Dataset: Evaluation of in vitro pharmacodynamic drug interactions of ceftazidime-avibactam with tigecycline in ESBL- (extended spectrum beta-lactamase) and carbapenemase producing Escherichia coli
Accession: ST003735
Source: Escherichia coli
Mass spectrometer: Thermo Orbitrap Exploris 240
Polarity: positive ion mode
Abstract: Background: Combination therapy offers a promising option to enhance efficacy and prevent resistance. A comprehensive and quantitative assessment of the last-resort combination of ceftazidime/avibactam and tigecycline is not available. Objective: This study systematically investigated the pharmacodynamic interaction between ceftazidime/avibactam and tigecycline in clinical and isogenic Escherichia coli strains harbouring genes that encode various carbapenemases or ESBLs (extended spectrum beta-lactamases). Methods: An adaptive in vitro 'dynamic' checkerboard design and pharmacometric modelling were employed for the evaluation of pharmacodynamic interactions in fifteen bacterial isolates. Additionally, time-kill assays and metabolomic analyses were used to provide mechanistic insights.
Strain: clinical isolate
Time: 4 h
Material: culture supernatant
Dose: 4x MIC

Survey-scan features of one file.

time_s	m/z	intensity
265	229.1734	1.6e6
266	471.3007	3.1e6
266	742.4697	1.8e6
266	212.0740	1.5e6
266	181.0970	9.6e5
267	559.3806	1.1e6
267	492.2786	8.1e5
267	334.1792	7.7e5
267	458.3051	5.9e5
268	229.2473	9.0e5
268	755.5011	8.9e5
268	229.1327	5.9e5
268	72.0806	2.4e6
268	417.2162	2.3e6
268	698.4435	2.0e6
268	701.4427	9.4e5
268	633.3961	7.2e5
268	472.3032	5.0e5
268	599.3391	4.9e5
269	711.4751	1.5e6
269	358.2082	1.1e6
269	552.2786	9.1e5
269	591.3525	6.0e5
269	505.2764	5.2e5
269	714.4746	5.2e5
270	225.1598	3.9e6
270	243.1830	1.3e6
271	221.0919	1.0e6
271	536.3046	9.0e5
271	188.0704	5.0e5
272	201.1232	3.5e6
272	172.1062	2.1e6
272	214.0862	1.7e6
272	158.0962	1.5e6
272	297.1553	5.3e5
273	473.2965	3.4e6
273	508.2524	1.0e6
273	414.2341	6.4e5
273	173.1395	5.5e5
273	543.3857	5.0e5
